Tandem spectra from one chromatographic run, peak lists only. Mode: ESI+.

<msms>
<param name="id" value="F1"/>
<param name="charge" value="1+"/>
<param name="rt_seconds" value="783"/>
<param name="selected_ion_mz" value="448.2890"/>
<m_z>109.0926 141.0823 142.1866 227.2626 289.3146 290.2637 300.2974 308.2462 318.2818 336.3076 342.1500 390.2272 393.1150 402.4045 403.3244 413.3027 420.4392 430.3696 431.3425 439.7585 440.3907</m_z>
<intensity>11 16 14 11 16 28 33 13 18 14 26 999 29 10 60 17 11 126 100 129 13</intensity>
</msms>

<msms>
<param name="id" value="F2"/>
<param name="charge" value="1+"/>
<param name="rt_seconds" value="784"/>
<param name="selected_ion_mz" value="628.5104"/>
<m_z>140.1054 227.2499 377.2610 474.4331 489.3960 490.3929 515.4692 516.4379 517.3897 593.3876 610.5070 611.4438</m_z>
<intensity>48 12 32 39 133 27 54 999 102 15 36 75</intensity>
</msms>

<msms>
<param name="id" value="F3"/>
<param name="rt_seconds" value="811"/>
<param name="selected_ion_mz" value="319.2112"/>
<m_z>109.0855 123.1352 135.1506 137.1319 141.1023 149.0645 151.1800 161.1666 165.1811 177.1435 179.2263 189.1638 191.1570 193.1413 197.1779 207.0644 217.1264 219.2250 221.1995 231.2593 233.1590 235.2379 243.2554 245.3037 249.1452 251.2780 259.2217 261.2108 263.1753 273.2159 275.1941 277.2535 283.2552 291.3207 301.2074 302.1618</m_z>
<intensity>35 60 56 193 27 165 52 48 71 44 139 42 78 39 531 204 92 30 25 27 28 44 24 37 32 33 40 74 923 105 26 25 52 27 999 40</intensity>
</msms>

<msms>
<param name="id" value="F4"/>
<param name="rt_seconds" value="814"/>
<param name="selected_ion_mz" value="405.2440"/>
<m_z>155.1171 169.1331 170.1409 219.1235 220.1079 291.1934 303.1805 321.1910 375.2503</m_z>
<intensity>20 147 608 20 11 92 999 81 576</intensity>
</msms>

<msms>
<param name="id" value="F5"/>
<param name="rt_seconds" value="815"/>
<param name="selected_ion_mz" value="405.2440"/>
<m_z>169.1494 170.1369 303.1871 331.2046 349.2375 375.2070 375.8514 387.2797</m_z>
<intensity>67 253 999 18 12 807 19 71</intensity>
</msms>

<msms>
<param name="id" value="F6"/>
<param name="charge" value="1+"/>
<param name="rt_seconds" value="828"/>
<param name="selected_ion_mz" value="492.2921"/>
<m_z>123.1369 341.0667 363.3546 364.4102 379.2723 380.2811 391.3882 392.8148 405.2240 429.3601 432.2709 433.2751 434.3896 436.1573 447.3376 473.3611 474.4002 475.4275 483.7839</m_z>
<intensity>43 51 105 89 999 454 60 42 398 67 62 68 48 54 371 49 371 639 297</intensity>
</msms>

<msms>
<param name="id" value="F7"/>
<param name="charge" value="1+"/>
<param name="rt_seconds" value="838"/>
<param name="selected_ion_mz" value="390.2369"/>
<m_z>223.1087 306.2176 307.1480 362.2535 372.2503</m_z>
<intensity>41 999 175 56 16</intensity>
</msms>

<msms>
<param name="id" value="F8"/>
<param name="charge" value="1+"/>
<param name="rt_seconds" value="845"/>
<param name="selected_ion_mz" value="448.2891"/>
<m_z>141.1647 279.2734 289.2543 290.2462 308.2231 336.2938 390.2577 403.3382 430.2503 431.3088 439.8313</m_z>
<intensity>13 18 11 13 13 13 999 25 73 60 12</intensity>
</msms>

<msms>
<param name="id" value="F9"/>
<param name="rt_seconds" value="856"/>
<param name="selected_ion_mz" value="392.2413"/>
<m_z>222.1250 290.1809 306.1798 307.1831 308.1855 309.1700 364.2481 374.2417 392.2429</m_z>
<intensity>6 8 125 415 579 17 21 39 999</intensity>
</msms>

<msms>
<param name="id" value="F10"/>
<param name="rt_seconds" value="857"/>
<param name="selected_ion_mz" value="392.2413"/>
<m_z>223.1194 224.1355 225.1967 289.2466 290.2121 306.2358 307.2493 308.2274 309.1671 363.2638 364.2876 374.2673</m_z>
<intensity>27 38 19 32 77 290 945 999 137 42 56 628</intensity>
</msms>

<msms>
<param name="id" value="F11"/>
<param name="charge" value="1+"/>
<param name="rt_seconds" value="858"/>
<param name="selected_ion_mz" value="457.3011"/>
<m_z>313.2346 355.1872 383.2073 394.3396 397.3460 399.2253 399.9444 401.3569 411.2352 412.3999 421.4015 439.2505 440.4280</m_z>
<intensity>22 20 13 23 15 999 14 42 26 21 12 111 68</intensity>
</msms>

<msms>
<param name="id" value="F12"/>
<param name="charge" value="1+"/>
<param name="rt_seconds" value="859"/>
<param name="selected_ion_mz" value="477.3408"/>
<m_z>102.1063 319.2776 355.2368 363.3527 364.3644 365.2798 390.2620 403.3430 417.3615 419.3524 421.2900 431.3898 432.3763 441.4024 442.3370 459.3348 460.3328</m_z>
<intensity>34 11 11 13 33 15 999 12 31 31 15 17 23 26 20 165 45</intensity>
</msms>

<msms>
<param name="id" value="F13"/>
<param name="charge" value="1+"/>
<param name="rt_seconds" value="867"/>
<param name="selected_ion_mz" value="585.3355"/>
<m_z>123.0778 159.0437 202.1052 216.0950 242.1248 255.0551 298.1795 324.2387 331.1835 371.1950 397.1795 416.2194 453.2625 538.3314 567.4827 568.4855</m_z>
<intensity>15 27 11 512 14 14 71 20 35 999 28 23 51 103 14 13</intensity>
</msms>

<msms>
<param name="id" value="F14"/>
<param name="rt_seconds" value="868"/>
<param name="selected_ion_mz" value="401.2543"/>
<m_z>93.0656 98.9837 111.1341 121.0640 121.9490 143.0101 165.0885 170.0110 199.0723 200.0751 201.0768 372.1703</m_z>
<intensity>191 618 198 254 267 355 209 271 999 702 949 256</intensity>
</msms>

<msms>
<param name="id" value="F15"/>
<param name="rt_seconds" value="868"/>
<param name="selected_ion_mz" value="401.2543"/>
<m_z>199.0805 200.1929 201.0995 265.1845 272.1434 299.2324 300.2070 301.1757 345.2884 355.4347 356.3045 365.3968 383.2560 384.3058 385.2157</m_z>
<intensity>67 50 71 10 11 159 340 754 24 12 42 11 129 999 25</intensity>
</msms>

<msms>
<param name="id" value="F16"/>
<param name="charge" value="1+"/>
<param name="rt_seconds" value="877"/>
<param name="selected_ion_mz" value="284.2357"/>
<m_z>109.1203 111.1407 113.1522 126.1549 127.1383 138.0993 139.0968 141.1223 142.0461 149.1895 162.0606 164.1791 178.1819 182.1389 192.2119 207.2497 222.2811 224.2578 226.2371 228.2330 238.1234 239.3020 240.2946 248.2026 249.1881 252.3142 253.2994 256.2634 266.2576 267.1925</m_z>
<intensity>42 23 17 30 19 41 19 36 28 17 18 33 55 35 19 16 18 21 43 55 28 47 44 350 47 50 59 742 999 117</intensity>
</msms>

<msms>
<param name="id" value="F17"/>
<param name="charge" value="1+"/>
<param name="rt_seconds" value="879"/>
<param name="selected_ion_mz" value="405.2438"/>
<m_z>135.0659 151.1229 155.1175 169.1330 170.1409 219.1233 220.1071 247.1190 251.1969 274.1659 291.1933 303.1804 318.1815 321.1911 375.2502</m_z>
<intensity>22 11 20 145 506 28 23 11 21 14 214 999 12 86 636</intensity>
</msms>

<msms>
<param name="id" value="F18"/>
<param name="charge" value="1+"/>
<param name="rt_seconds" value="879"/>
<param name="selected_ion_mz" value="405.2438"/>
<m_z>169.1342 170.1326 303.1612 303.8292 331.2188 375.2365 387.2827</m_z>
<intensity>44 161 999 28 19 843 64</intensity>
</msms>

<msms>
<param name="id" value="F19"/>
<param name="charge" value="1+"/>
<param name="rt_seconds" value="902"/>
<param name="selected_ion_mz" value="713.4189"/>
<m_z>159.0169 166.1291 176.1465 216.0802 217.0942 242.1042 255.1265 298.1623 299.2216 367.2609 416.3058 417.3246 459.3251 499.3069 500.3943 525.4127 538.4009 581.3934 582.3528 612.7875 613.6302 640.4153 695.4936 696.3661 704.8737</m_z>
<intensity>61 13 11 999 34 45 12 533 13 19 107 13 28 727 72 18 95 546 62 12 41 13 24 25 40</intensity>
</msms>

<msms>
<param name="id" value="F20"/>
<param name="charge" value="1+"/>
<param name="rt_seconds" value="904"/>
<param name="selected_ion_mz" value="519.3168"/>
<m_z>136.0386 286.1548 365.3204 376.2316 379.3421 380.3687 383.2703 390.2581 391.3352 393.2467 403.3029 406.3521 407.3426 418.4317 419.2492 431.3699 432.4242 443.4455 445.3714 449.2504 453.3436 456.0704 459.3749 460.2357 461.3603 462.1543 463.3301 473.2408 474.3579 475.5071 483.3283 484.3484 489.5634 501.3224 502.3105 510.7840</m_z>
<intensity>17 18 30 20 32 29 58 44 72 17 23 18 47 23 197 17 18 22 18 25 38 48 65 83 129 27 39 64 74 21 999 85 17 267 89 26</intensity>
</msms>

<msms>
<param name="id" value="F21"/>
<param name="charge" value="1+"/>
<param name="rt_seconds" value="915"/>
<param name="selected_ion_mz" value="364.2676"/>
<m_z>121.1237 123.1024 128.1422 142.1578 151.1971 195.1879 196.1987 203.1041 207.1268 220.1575 234.2235 243.2556 244.1752 247.1711 248.2451 252.2570 263.1741 272.3301 288.3292 291.3092 294.3034 295.1215 304.3450 305.2333 306.2947 307.2693 308.1642 317.6822 319.2204 322.3953 328.2351 329.2434 332.3274 337.3345 346.2693 347.2663</m_z>
<intensity>17 18 17 19 20 32 34 18 37 21 25 29 20 24 39 37 139 24 20 25 24 28 22 17 51 45 109 33 999 30 28 27 25 28 449 234</intensity>
</msms>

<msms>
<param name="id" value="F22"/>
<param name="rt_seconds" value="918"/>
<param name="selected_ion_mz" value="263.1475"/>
<m_z>123.1259 127.1642 135.1598 137.1281 147.1807 151.1224 153.1470 161.1739 163.1333 165.1003 167.2026 177.1975 179.2066 187.1263 189.1807 193.2142 205.1493 207.1678 217.2260 219.2223 221.2572 227.2523 245.2118 246.1781</m_z>
<intensity>136 26 105 60 20 71 15 35 48 82 24 65 137 11 110 55 90 243 74 40 30 22 999 25</intensity>
</msms>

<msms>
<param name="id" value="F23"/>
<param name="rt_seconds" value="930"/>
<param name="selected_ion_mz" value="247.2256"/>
<m_z>81.0668 89.0950 107.0908 109.1083 121.1497 124.1304 125.1535 147.1836 149.0771 151.1754 163.1768 175.1937 185.2119 189.1942 201.2321 203.2219 205.1931 219.2118 229.1773 230.2485</m_z>
<intensity>14 206 999 42 22 54 32 10 182 87 179 38 42 64 32 58 68 88 500 21</intensity>
</msms>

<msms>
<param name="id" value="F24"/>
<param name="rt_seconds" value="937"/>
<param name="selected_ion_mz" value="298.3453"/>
<m_z>154.1733 155.0898 165.1631 177.1778 179.1869 183.2074 200.1866 211.2224 224.1675 235.2704 242.2090 252.2724 256.2967 262.2872 263.2579 270.3110 280.2953 281.2505</m_z>
<intensity>82 22 25 19 27 24 113 21 19 25 47 31 45 101 373 484 999 954</intensity>
</msms>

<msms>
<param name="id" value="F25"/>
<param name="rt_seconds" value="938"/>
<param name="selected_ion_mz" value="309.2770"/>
<m_z>95.0849 97.1005 107.0851 109.1006 111.1164 113.0591 119.0849 121.1006 123.1163 125.0951 127.1112 135.0799 135.1164 137.0956 137.1320 139.1114 149.0594 149.1319 151.1476 155.1060 163.1476 165.1269 165.1631 177.1627 187.1116 189.1634 197.1503 221.1165 233.2258 251.2363 253.1429 267.2668 273.2572 291.2308 291.2676 309.2758</m_z>
<intensity>363 163 113 895 148 111 127 248 551 119 113 516 167 125 267 111 167 279 384 96 153 103 140 135 93 108 299 239 93 401 229 367 106 174 243 999</intensity>
</msms>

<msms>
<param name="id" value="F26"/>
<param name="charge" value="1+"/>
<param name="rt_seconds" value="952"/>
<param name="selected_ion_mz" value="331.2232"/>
<m_z>135.0583 149.1473 163.1730 175.0917 177.1075 179.2157 189.1772 191.2262 203.1442 205.0515 209.1964 215.2083 219.1769 229.2000 233.1754 247.1821 253.2139 255.0897 257.2035 261.1529 262.2259 271.2322 273.2431 275.0831 279.1880 285.2519 287.2253 289.2601 295.2212 303.3026 313.2733 314.3053</m_z>
<intensity>21 56 18 20 27 15 17 39 39 31 51 18 22 39 22 51 23 19 29 999 17 35 21 57 31 35 11 23 16 75 234 19</intensity>
</msms>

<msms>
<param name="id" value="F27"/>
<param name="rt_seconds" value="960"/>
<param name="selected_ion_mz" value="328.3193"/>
<m_z>140.1761 149.1810 169.2215 170.1694 171.1548 173.1785 175.0317 187.0757 188.1906 191.1974 192.1884 205.1295 206.1584 226.1889 245.2110 251.1262 253.0745 268.3305 269.2084 271.2804 272.2466 273.3178 282.3142 283.2370 286.3259 287.2115 292.2911 293.2600 296.2960 300.3381 310.3367 311.2386 328.3233</m_z>
<intensity>17 12 22 43 14 11 13 27 15 12 22 51 66 10 15 17 33 35 22 20 35 12 14 29 12 12 17 30 16 39 999 306 594</intensity>
</msms>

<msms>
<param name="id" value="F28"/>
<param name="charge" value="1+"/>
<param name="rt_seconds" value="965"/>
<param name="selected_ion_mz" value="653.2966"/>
<m_z>369.2912 523.1464 541.2255 551.3264 579.2465 597.2765 598.2941 607.3085 635.3363 645.0475</m_z>
<intensity>19 12 154 13 87 999 21 12 93 11</intensity>
</msms>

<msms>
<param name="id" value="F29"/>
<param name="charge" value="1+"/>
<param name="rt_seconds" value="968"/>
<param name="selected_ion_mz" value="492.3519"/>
<m_z>138.0535 139.1157 141.1700 227.2308 241.1756 353.3783 362.2975 363.3214 364.2791 379.2925 380.2734 385.7742 392.8185 405.2405 406.3147 411.2848 429.3321 432.3653 434.4763 436.2908 445.4992 446.4029 447.3386 456.4378 457.3284 473.7625 474.4131 475.3611 483.9574</m_z>
<intensity>20 10 13 14 13 14 21 51 79 247 285 10 138 999 17 14 29 17 32 42 21 12 81 19 19 26 216 184 337</intensity>
</msms>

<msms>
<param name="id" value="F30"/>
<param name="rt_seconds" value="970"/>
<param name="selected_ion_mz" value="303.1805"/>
<m_z>99.1163 127.1208 135.1420 145.1829 149.1730 163.1671 165.1904 167.2065 177.1334 179.1521 181.1760 187.1868 189.1389 190.7714 201.1892 203.1617 205.1573 215.2502 217.1425 219.1439 220.1351 227.2259 229.2329 231.2603 233.1708 243.2793 245.2943 246.8983 247.8048 257.1843 259.3038 261.2271 267.1643 275.2804 285.2245 286.2180</m_z>
<intensity>12 20 65 15 105 44 12 11 35 21 59 17 33 403 52 36 36 40 14 140 46 12 47 21 44 20 59 999 59 76 27 19 31 54 482 24</intensity>
</msms>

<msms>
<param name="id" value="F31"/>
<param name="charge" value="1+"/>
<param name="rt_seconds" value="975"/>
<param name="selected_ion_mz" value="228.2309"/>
<m_z>59.9676 95.1218 109.1238 111.1388 115.1335 121.1113 127.1652 128.0735 129.1321 133.0506 134.0966 135.1454 137.1393 141.1883 142.1762 152.1839 164.0700 166.1429 169.1901 170.1817 175.1583 184.2245 186.9140 193.1423 210.2000 211.1383 211.8685</m_z>
<intensity>20 28 13 19 14 16 13 13 20 18 12 20 24 11 17 17 11 57 31 62 299 26 11 697 304 999 18</intensity>
</msms>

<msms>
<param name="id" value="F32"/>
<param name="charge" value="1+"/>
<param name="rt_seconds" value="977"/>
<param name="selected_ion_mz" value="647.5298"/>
<m_z>140.1624 396.3216 451.1991 460.4271 461.4600 488.5037 489.3157 508.3611 509.4843 517.4351 526.4073 534.5927 535.3859 536.3017 545.4036 546.4470 547.6318 561.5441 563.3646 564.4493 573.4827 587.4949 589.4962 591.4265 592.2862 600.5236 601.5085 602.4358 611.4003 615.4825 617.6207 629.4644 630.4172 638.8352</m_z>
<intensity>40 53 12 48 12 14 31 615 22 21 76 61 999 45 84 36 43 10 187 27 16 12 10 29 15 330 35 10 12 12 22 210 92 26</intensity>
</msms>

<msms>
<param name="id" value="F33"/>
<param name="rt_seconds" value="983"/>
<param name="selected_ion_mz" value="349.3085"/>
<m_z>95.0842 97.1113 119.1022 123.1076 133.1241 135.1044 147.1065 151.1314 163.2119 165.1978 167.1383 177.2169 179.2189 187.1848 189.2231 191.1589 195.2111 205.1929 207.1861 209.2182 217.2087 223.2556 233.2456 235.2720 237.1753 273.3222 275.2846 279.2881 289.3324 291.3032 293.3347 303.2854 307.3068 313.2924 331.3333 332.3983</m_z>
<intensity>58 59 73 182 72 38 46 159 43 89 50 50 62 63 51 179 41 37 36 40 45 43 57 80 53 58 37 55 44 130 100 42 52 116 999 43</intensity>
</msms>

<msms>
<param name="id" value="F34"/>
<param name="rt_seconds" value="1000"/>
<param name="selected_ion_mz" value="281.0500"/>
<m_z>121.0320 125.1136 135.0850 141.0953 149.0574 150.0942 151.1133 155.1241 161.1972 163.1752 165.1877 166.1212 179.1772 181.2195 183.2329 189.2263 193.1674 197.1318 203.2287 205.2609 206.1257 207.0952 209.2113 211.1828 221.1432 223.2381 225.0986 237.2850 239.2217 245.2520 246.2525 263.2216 264.2909</m_z>
<intensity>26 30 17 48 65 16 71 35 29 43 56 19 85 39 31 19 37 26 24 79 61 163 17 33 39 149 63 34 53 379 46 999 69</intensity>
</msms>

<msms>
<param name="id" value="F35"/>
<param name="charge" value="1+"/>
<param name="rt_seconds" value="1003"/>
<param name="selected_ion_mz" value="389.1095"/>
<m_z>109.1479 123.0661 137.1044 149.1633 165.2015 177.1421 191.2251 205.2435 207.2021 219.2169 221.1245 231.0906 233.2150 235.1533 239.2105 245.2246 249.1580 255.1410 259.1108 263.0833 267.1418 269.2296 277.3117 291.1176 305.2658 315.2544 319.1859 331.2724 333.1888 343.2348 344.2384 353.2648 361.3228 370.2957 371.3142 372.1845</m_z>
<intensity>39 220 34 72 98 38 53 44 45 37 37 43 34 41 36 75 38 77 38 370 55 73 72 56 63 67 55 86 199 92 46 134 129 66 999 182</intensity>
</msms>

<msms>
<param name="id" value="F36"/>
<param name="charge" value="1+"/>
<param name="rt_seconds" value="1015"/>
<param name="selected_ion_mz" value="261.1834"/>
<m_z>95.0994 107.0398 121.1491 123.1457 135.0861 137.0814 139.1199 147.0639 149.0840 151.1412 159.0869 161.1813 163.1448 175.2127 177.0854 178.1809 187.1400 189.2140 191.0862 201.0597 203.0977 205.1010 215.2035 217.1471 219.1922 225.1880 233.2324 243.1442 244.0464</m_z>
<intensity>25 20 65 73 165 39 178 17 341 95 22 34 175 66 822 24 93 59 836 123 183 410 85 250 55 26 117 999 45</intensity>
</msms>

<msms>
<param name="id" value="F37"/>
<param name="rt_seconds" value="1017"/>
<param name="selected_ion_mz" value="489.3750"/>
<m_z>105.0627 118.9803 140.0895 185.1317 207.1259 209.1516 223.1034 229.0260 231.1371 233.1602 247.2095 263.2323 265.1757 293.0516 335.2864 362.2547 367.3227 369.1706 377.2542 383.1336 404.3517 417.2705 431.2478 433.2638 443.3924 444.3342 453.5053 471.3523 472.4090 474.3509 480.9528</m_z>
<intensity>56 31 27 12 22 31 21 47 12 27 28 12 56 122 88 22 13 94 999 149 20 28 19 55 21 18 15 145 74 60 16</intensity>
</msms>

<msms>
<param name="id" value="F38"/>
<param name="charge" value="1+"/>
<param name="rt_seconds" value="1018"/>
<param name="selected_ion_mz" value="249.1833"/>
<m_z>57.0053 69.0725 109.1092 119.1147 125.1669 127.1642 129.0865 132.1687 133.1138 135.1423 137.1110 139.1487 147.1016 149.1134 151.0968 153.1872 161.1271 163.1183 165.1288 173.1670 175.1161 177.2099 179.1484 189.1414 191.1529 193.1161 203.2192 207.1899 213.2338 221.2295 231.1614 232.1922</m_z>
<intensity>19 50 204 11 34 48 11 43 28 177 159 29 10 221 349 22 91 144 406 12 265 62 343 81 132 353 69 79 28 91 999 15</intensity>
</msms>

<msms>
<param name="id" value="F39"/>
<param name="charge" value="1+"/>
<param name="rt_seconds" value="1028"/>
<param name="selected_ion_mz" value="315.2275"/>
<m_z>123.1388 133.1670 135.1411 149.0745 165.1967 175.2163 187.0970 189.1310 191.2091 193.1613 195.2099 203.1313 205.1444 209.1392 215.1380 217.1501 219.1869 227.1922 229.1696 231.2175 233.2411 241.2077 243.2888 245.2301 255.2083 257.2621 259.1811 263.7482 269.1260 271.2779 273.3322 279.2314 285.2868 287.2158 297.2315 298.2487</m_z>
<intensity>32 103 73 273 140 46 34 83 158 258 64 143 54 149 102 149 51 62 49 316 123 84 50 161 86 166 529 57 157 45 70 93 47 194 999 389</intensity>
</msms>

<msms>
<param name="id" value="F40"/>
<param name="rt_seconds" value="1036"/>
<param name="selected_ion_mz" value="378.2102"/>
<m_z>99.1142 111.1504 115.1256 121.1019 123.0856 137.0744 138.1567 140.1297 141.1739 142.0917 193.2025 195.1978 196.1506 220.1924 238.1881 248.2605 252.2174 266.1847 276.3198 289.2011 292.3237 304.2885 305.1892 315.1511 318.3429 320.2953 322.2392 332.4041 333.2980 334.0778 342.2975 343.3333 346.3750 350.4247 360.2895 361.2239</m_z>
<intensity>76 31 56 35 47 42 38 31 67 49 58 49 39 35 31 80 41 38 31 31 79 67 77 38 62 74 93 37 121 58 61 70 56 97 999 322</intensity>
</msms>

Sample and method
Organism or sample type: Homo sapiens
Acquired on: LTQ Orbitrap Velos
Material: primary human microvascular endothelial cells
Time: 48 h
Extract: MPLEx chloroform phase (lipids)
Treatment: mock infection
Method: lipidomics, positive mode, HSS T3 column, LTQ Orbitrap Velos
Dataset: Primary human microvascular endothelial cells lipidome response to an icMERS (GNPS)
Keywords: omics, lipidomics, MERS-CoV
